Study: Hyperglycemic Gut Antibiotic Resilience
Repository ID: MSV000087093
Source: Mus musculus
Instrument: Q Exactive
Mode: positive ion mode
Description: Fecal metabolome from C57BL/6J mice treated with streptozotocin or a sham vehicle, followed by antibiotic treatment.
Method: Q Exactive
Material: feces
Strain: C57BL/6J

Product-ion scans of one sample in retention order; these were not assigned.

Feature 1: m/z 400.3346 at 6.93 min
strong (>30%): 85.0267 400.3337
medium (5-30%): 60.0798
weak (<5%): 57.0325 57.0689 86.0947 95.0836 144.0992 341.2627

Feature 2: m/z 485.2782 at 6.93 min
strong (>30%): 57.0690 313.2674
medium (5-30%): 55.0533 57.0328 67.0530 69.0685 71.0842 81.0682 83.0839 84.0791 85.0994 95.0837 97.0267 98.9822 109.0992 155.0074 449.2599
weak (<5%): 70.0637 79.0528 86.0948 89.0577 93.0682 97.0998 115.0367 123.1145 173.0185 296.8241 393.2283

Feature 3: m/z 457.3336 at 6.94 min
strong (>30%): 84.0791
medium (5-30%): 67.0530 79.0527 81.0683 91.0525 93.0683 95.0838 98.9821 105.0680 130.0839 165.0874 457.3293
weak (<5%): 55.0534 56.0487 57.0327 57.0691 69.0685 70.0639 71.0842 107.0835 109.0991 119.0832 129.0999 131.0823 147.1103 155.0076 285.2363 368.2884

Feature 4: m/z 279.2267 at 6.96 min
strong (>30%): 201.0424 219.0525
medium (5-30%): 67.0530 69.0686 81.0683 95.0836 109.0991 173.0482 279.2260
weak (<5%): 55.0535 79.0526 83.0838 91.0526 93.0680 95.0472 107.0834 121.0988 123.1143 133.0988 135.1139 149.0201 161.1292 171.0322 183.0324 261.2158

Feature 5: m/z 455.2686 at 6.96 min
strong (>30%): 98.9822 155.0073
medium (5-30%): 55.0534 57.0326 57.0689 69.0686 70.0639 71.0842 81.0683 83.0838 95.0835 97.0992 173.0176 229.0427
weak (<5%): 67.0530 75.0425 79.0527 84.0792 85.0995 91.0525 93.0681 97.0630 107.0833 109.0989 111.1147 123.1143 165.0878 381.2329

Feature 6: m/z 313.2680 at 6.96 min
strong (>30%): 57.0690 71.0841 81.0683 313.2675
medium (5-30%): 55.0535 57.0326 67.0530 69.0686 79.0525 83.0838 85.0996 91.0523 93.0676 95.0838 97.0992 107.0834 109.0992 121.0989 123.1149 133.0984 149.1297 151.1089 166.9233 249.1797 257.2400 277.2094
weak (<5%): 75.9749 135.1134

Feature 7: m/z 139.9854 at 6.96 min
strong (>30%): 57.9339 98.9822 116.9696
medium (5-30%): 112.9607

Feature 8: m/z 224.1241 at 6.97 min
strong (>30%): 93.0681 165.0514 224.1237
medium (5-30%): 58.0643 60.0798 79.0527 91.0524 95.0472 113.9616 119.0468 121.0624 159.9666
weak (<5%): 53.0378 56.9413 72.9357 77.0369 103.0524 105.0428 131.9715 141.9560 155.9713 200.9685

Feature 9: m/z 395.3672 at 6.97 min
strong (>30%): 72.0793 395.3659
medium (5-30%): 55.0534 69.0685 70.0638 81.0682 83.0839 93.0679 95.0835 97.0740 97.0993 114.1001 115.0844 335.3347 336.3185 378.3409
weak (<5%): 57.0690 67.0531 70.0723 71.0841 82.0860 121.0989 167.9966 342.9982

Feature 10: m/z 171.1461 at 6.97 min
strong (>30%): 72.0430 89.0692 171.1458
medium (5-30%): 55.0534 83.0839
weak (<5%): 62.9233 92.9156 100.1100 109.8602 143.1469

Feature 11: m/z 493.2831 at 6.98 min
strong (>30%): 98.9823 155.0074 339.2825
medium (5-30%): 55.0535 57.0326 67.0531 69.0685 70.0638 79.0527 81.0682 83.0839 93.0684 95.0836 97.0991 107.0833 109.0990 121.0990 135.1139 149.1300 173.0178 229.0429 247.0531 247.2368 265.2465 475.2724
weak (<5%): 57.0689 97.0631 155.1148

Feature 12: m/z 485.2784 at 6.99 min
strong (>30%): 57.0690 313.2672
medium (5-30%): 57.0327 67.0530 69.0685 71.0841 81.0683 83.0838 84.0792 85.0995 95.0837 97.0265 98.9823 109.0988 115.0367 155.0071 449.2573
weak (<5%): 55.0534 79.0525 86.0948 93.0681 112.1102 121.0985 123.1143 133.0471 135.1140 173.0182 476.8631

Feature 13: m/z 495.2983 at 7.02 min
strong (>30%): 98.9823 155.0074
medium (5-30%): 55.0535 57.0326 67.0530 69.0686 81.0683 83.0839 86.0947 95.0836 104.1049 109.0990 124.9975 173.0177 184.0697 229.0427 341.2978
weak (<5%): 57.0690 60.0798 71.0842 79.0527 93.0682 97.0992 121.0989 123.1146 247.0530

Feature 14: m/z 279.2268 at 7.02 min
strong (>30%): 201.0425 219.0527
medium (5-30%): 67.0530 79.0527 81.0683 93.0681 95.0837 107.0835 109.0992 173.0482 279.2260
weak (<5%): 55.0535 69.0686 77.0373 83.0839 91.0526 95.0473 97.0993 119.0835 121.0989 123.1144 135.1140 141.0073 147.1141 149.0203 161.1294 171.0322 261.2161

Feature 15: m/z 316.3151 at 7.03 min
strong (>30%): 316.3157
medium (5-30%): 57.0690 62.0591 70.0638 71.0840 88.0740 106.0842 298.2687
weak (<5%): 55.0535 67.0529 68.0565 69.0685 79.0527 81.0684 82.0717 85.0997 93.0678 95.0839 96.0871 98.9823 102.0894 109.0990 121.0992 235.0919 262.2209 280.2299 298.3057 310.7781

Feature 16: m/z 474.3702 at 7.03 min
strong (>30%): 104.1050 474.3699
medium (5-30%): 60.0798 73.0270 132.0994
weak (<5%): 86.0947 438.2909 456.3018

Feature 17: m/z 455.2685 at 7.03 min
strong (>30%): 98.9822 155.0074
medium (5-30%): 55.0534 57.0326 57.0690 69.0686 81.0684 83.0839 97.0993 104.1049 173.0175 229.0426
weak (<5%): 67.0530 70.0639 71.0841 79.0526 86.0947 93.0683 95.0835 109.0992 111.1144 116.9923 165.0879

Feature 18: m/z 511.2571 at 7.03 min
strong (>30%): 69.0686 97.0266 98.9823 339.2823
medium (5-30%): 55.0170 55.0534 57.0326 57.0690 67.0530 69.0322 71.0842 73.0269 79.0528 81.0683 83.0838 84.0792 93.0682 95.0837 97.0994 107.0836 109.0990 115.0368 121.0992 133.0470 145.0831 155.0075 475.2719
weak (<5%): 135.1140

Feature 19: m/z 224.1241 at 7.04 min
strong (>30%): 93.0681 165.0515 224.1238
medium (5-30%): 58.0642 60.0798 79.0527 91.0525 95.0473 113.9615 119.0467 121.0625 159.9660
weak (<5%): 53.0378 56.9413 72.9357 103.0522 105.0428 131.9718 141.9557 200.9681

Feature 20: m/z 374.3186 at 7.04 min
strong (>30%): 67.0530 81.0683 95.0836 105.0679 107.0714 109.0992 120.0786 121.0861 164.1048 330.3093
medium (5-30%): 54.0773 73.9440 84.0857 123.1158 236.2975 279.2264 319.1855

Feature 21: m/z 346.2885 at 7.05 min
strong (>30%): 67.0530 81.0683 95.0837 109.0991 279.2262
medium (5-30%): 55.0534 69.0686 71.0478 79.0526 83.0839 85.0632 91.0524 93.0681 97.0994 105.0679 107.0836 119.0834 121.0989 123.1143 133.0987 135.1143 137.1298 147.1138 161.1294 173.1138 179.1391 243.2064 261.2159

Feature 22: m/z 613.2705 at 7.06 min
strong (>30%): 126.0195 462.2581 480.2683 498.2779
medium (5-30%): 81.0684 95.0837 105.0679 107.0835 119.0832 133.0986 145.0985 147.1138 157.0981 159.1138 171.1135 183.1134 185.1291 199.1440 208.0596 209.1287 211.1444 213.1591 227.1390 227.1741 241.1893 319.2361 337.2456 516.2875

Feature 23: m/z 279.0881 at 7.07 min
strong (>30%): 67.0530 81.0683 93.0681 95.0837 109.0991 261.2162 279.0878
medium (5-30%): 55.0534 69.0686 79.0527 83.0838 91.0525 97.0630 97.0993 105.0679 107.0834 119.0833 121.0989 123.1144 133.0986 135.1141 137.1299 145.0987 147.1138 161.1292 201.0424 219.0526 243.2070

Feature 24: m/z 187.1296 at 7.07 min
strong (>30%): 67.0530 109.0991
medium (5-30%): 55.0534 59.0483 81.0683 83.0838 88.0199 91.0527 95.0836 118.9649 119.0830 119.9729 155.1040 173.1139
weak (<5%): 57.0326 69.0686 71.0479 79.0527 85.0631 93.0680 107.0834 111.0781 116.9495 137.0930 163.9614

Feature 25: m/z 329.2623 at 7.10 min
strong (>30%): 67.0530 69.0686 81.0683 95.0837 109.0991 279.2263
medium (5-30%): 55.0534 71.0478 79.0526 83.0839 85.0635 91.0526 93.0682 97.0992 105.0678 107.0837 119.0832 121.0987 123.1147 133.0987 135.1143 137.1297 149.1297 161.1294 243.2063 261.2160 297.2369 311.2515

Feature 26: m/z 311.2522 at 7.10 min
strong (>30%): 67.0530 81.0683 95.0836 109.0991
medium (5-30%): 55.0534 69.0686 71.0478 79.0526 83.0838 85.0632 91.0524 93.0680 97.0992 105.0678 107.0835 119.0832 121.0988 123.1144 131.0832 133.0985 135.1142 137.1298 147.1137 161.1294 243.2056 261.2159 279.2267 311.2520

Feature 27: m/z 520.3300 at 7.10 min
strong (>30%): 86.0947 184.0698
medium (5-30%): 60.0798 124.9975
weak (<5%): 71.0716 98.9823 104.1050 520.3270

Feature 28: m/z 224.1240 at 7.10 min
strong (>30%): 93.0681 165.0515 224.1237
medium (5-30%): 58.0642 60.0798 79.0527 91.0525 95.0474 113.9616 119.0469 121.0625 159.9667
weak (<5%): 53.0379 72.9355 77.0368 81.0682 95.0838 103.0520 105.0428 131.9717 141.9561 155.9713 200.9685

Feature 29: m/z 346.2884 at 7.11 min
strong (>30%): 67.0531 81.0683 95.0837 109.0990 279.2260
medium (5-30%): 55.0533 69.0686 71.0479 79.0528 83.0840 85.0630 91.0524 93.0679 97.0993 105.0679 107.0835 119.0834 121.0987 123.1144 131.0833 133.0986 135.1143 137.1300 147.1141 161.1296 173.1141 243.2056 261.2157

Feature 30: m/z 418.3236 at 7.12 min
strong (>30%): 121.0625
medium (5-30%): 93.0682 95.0838 138.0888 400.3141 418.3208
weak (<5%): 55.0534 67.0530 69.0687 79.0526 81.0684 91.0526 103.0523 109.0992

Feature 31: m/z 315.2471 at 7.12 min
strong (>30%): 55.0535 67.0530 69.0686 81.0684 93.0682 95.0838 109.0993 121.0990 203.1241 279.2272
medium (5-30%): 57.0690 71.0478 79.0529 83.0839 91.0524 97.0995 105.0678 107.0834 119.0833 123.1145 135.1144 139.1089 147.1142 161.1297 243.2065 259.1857 261.2165 297.2378

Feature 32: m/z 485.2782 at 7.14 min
strong (>30%): 57.0690 313.2673
medium (5-30%): 55.0534 57.0326 67.0529 69.0686 71.0842 81.0683 83.0838 84.0792 85.0996 95.0837 98.9822 109.0996 155.0076 449.2584
weak (<5%): 70.0638 79.0528 86.0948 93.0679 97.0992 98.0580 115.0368 123.1148 173.0180 255.8563 350.3588

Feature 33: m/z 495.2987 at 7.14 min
strong (>30%): 98.9823 155.0074
medium (5-30%): 55.0535 57.0326 67.0530 69.0687 81.0683 83.0839 95.0837 109.0992 173.0177 229.0426 341.2975
weak (<5%): 57.0690 70.0638 71.0842 79.0526 93.0679 97.0994 104.1049 123.1146 184.0693 247.0529

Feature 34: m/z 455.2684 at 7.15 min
strong (>30%): 98.9823 155.0074
medium (5-30%): 55.0535 57.0326 57.0690 69.0686 81.0683 83.0840 97.0994 173.0178 229.0425
weak (<5%): 67.0531 70.0638 71.0842 75.0427 93.0680 95.0838 109.0993 111.1145 121.0991 123.1141 125.1298 165.0881

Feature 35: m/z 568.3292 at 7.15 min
strong (>30%): 86.0947 104.1050 184.0698
medium (5-30%): 60.0798 71.0716 124.9975 550.3169 568.3293
weak (<5%): 67.0529 98.9821 105.0680

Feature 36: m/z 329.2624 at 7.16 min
strong (>30%): 67.0530 81.0683 95.0837 109.0992 279.2264
medium (5-30%): 55.0534 69.0686 71.0478 79.0527 83.0839 91.0526 93.0681 97.0631 97.0993 105.0679 107.0836 119.0832 121.0989 123.1146 131.0831 133.0988 135.1143 137.1297 161.1295 243.2064 261.2161 297.2375 311.2500

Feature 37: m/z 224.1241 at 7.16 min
strong (>30%): 93.0681 165.0516 224.1237
medium (5-30%): 58.0642 60.0799 79.0526 91.0524 95.0473 105.0425 113.9615 119.0472 121.0625 159.9660
weak (<5%): 53.0378 56.9413 72.9355 96.9356 97.9667 103.0522 131.9716 141.9557 155.9715 156.9794 177.9531 200.9699

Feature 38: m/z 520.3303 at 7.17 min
strong (>30%): 86.0947 184.0698
medium (5-30%): 60.0798 104.1049 124.9975
weak (<5%): 98.9823 520.3261

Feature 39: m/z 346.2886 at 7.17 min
strong (>30%): 67.0530 81.0683 95.0837 109.0991 279.2261
medium (5-30%): 55.0535 69.0686 71.0477 79.0528 83.0838 85.0632 91.0525 93.0680 97.0994 105.0677 107.0837 119.0831 121.0989 123.1144 131.0830 133.0984 135.1140 137.1298 161.1297 173.1138 243.2056 261.2162 311.2522

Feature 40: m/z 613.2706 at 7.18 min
strong (>30%): 126.0196 337.2459 462.2579 480.2682 498.2789
medium (5-30%): 81.0683 93.0681 95.0837 105.0681 107.0835 119.0835 121.0990 131.0833 133.0986 145.0985 147.1140 157.0979 159.1140 171.1137 185.1288 199.1448 208.0597 209.1285 213.1590 227.1388 227.1748 319.2356 516.2899

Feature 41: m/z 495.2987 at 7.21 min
strong (>30%): 98.9823 155.0074
medium (5-30%): 55.0534 57.0326 67.0530 69.0686 81.0683 83.0839 95.0837 97.0994 109.0993 173.0177 229.0424 341.2985
weak (<5%): 57.0690 70.0638 71.0842 79.0527 104.1049 116.9925 121.0990 184.0696

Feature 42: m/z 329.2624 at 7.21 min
strong (>30%): 67.0530 81.0683 93.0681 95.0837 109.0991 279.2263
medium (5-30%): 55.0534 69.0686 71.0478 79.0527 83.0839 85.0631 91.0525 97.0991 105.0679 107.0836 119.0834 121.0988 123.1145 133.0988 135.1142 137.1297 145.0986 147.1141 161.1291 243.2061 261.2157 297.2371

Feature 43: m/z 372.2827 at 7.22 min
strong (>30%): 72.0430 79.0527 91.0525 105.0680 372.2813
medium (5-30%): 55.0534 67.0530 72.0794 81.0683 93.0682 95.0470 95.0839 100.0738 107.0835 114.0893 117.0677 119.0834 121.0987 129.0677 131.0831 133.0983 143.0832 145.0983 147.1137 157.0979 159.1140 171.1137 312.3207

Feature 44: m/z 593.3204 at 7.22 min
strong (>30%): 180.0984 301.1488
medium (5-30%): 273.1544 299.1334 302.1526 467.2299 593.3204
weak (<5%): 83.0837 108.0786 120.0781 122.0939 138.0887 167.0906 214.1418 227.1122 241.1287 242.1366 259.1387 300.1365 305.1798 466.2252 468.2343

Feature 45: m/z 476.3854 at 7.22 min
strong (>30%): 104.1050 476.3860
medium (5-30%): 60.0798 73.0270 132.0995
weak (<5%): 52.9317 86.0946

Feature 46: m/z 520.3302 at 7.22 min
strong (>30%): 86.0947 104.1050 184.0698 520.3297
medium (5-30%): 60.0798 124.9975 502.3201
weak (<5%): 67.0531 71.0716 81.0683 95.0836 98.9821

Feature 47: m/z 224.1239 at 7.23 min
strong (>30%): 93.0681 165.0514 224.1237
medium (5-30%): 58.0642 60.0797 79.0527 91.0525 95.0474 113.9615 119.0471 121.0626 141.9557 159.9658
weak (<5%): 53.0378 56.9413 72.9357 77.0369 97.9668 103.0521 105.0428 131.9718 155.9715

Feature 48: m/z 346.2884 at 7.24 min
strong (>30%): 67.0530 81.0683 95.0837 109.0991 279.2265
medium (5-30%): 55.0535 69.0687 71.0478 79.0526 83.0839 91.0523 93.0682 105.0679 107.0830 119.0831 121.0988 123.1144 131.0830 133.0986 135.1142 137.1297 145.0983 147.1142 161.1292 173.1137 243.2058 261.2163 276.2631

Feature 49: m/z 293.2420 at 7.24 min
strong (>30%): 67.0530 81.0683 95.0837 109.0992
medium (5-30%): 55.0534 69.0686 79.0527 83.0838 91.0523 93.0681 97.0993 105.0677 107.0835 119.0831 121.0988 123.1147 133.0985 135.1139 137.1296 147.1137 161.1292 243.2064 261.2161 293.2425
weak (<5%): 57.0690 131.0830 149.1295 179.1389

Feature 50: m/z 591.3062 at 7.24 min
strong (>30%): 180.0984 299.1333 301.1487 466.2235
medium (5-30%): 124.0736 273.1535 303.1639 467.2281 591.3032
weak (<5%): 67.0530 83.0840 120.0787 138.0882 214.1422 227.1130 241.1285 242.1368 255.1465 256.1177 300.1374 301.1136 333.1783 346.1884 406.2034 466.1583 537.4415

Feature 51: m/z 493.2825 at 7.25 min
strong (>30%): 58.0642 98.9823 155.0073
medium (5-30%): 55.0534 57.0326 67.0530 69.0686 79.0527 81.0682 83.0839 91.0523 93.0682 95.0837 97.0992 107.0833 109.0990 121.0989 135.1141 173.0177 229.0430 247.0530 247.2374 337.2660 338.2706 339.2821 475.2735
weak (<5%): 59.0675 70.0637
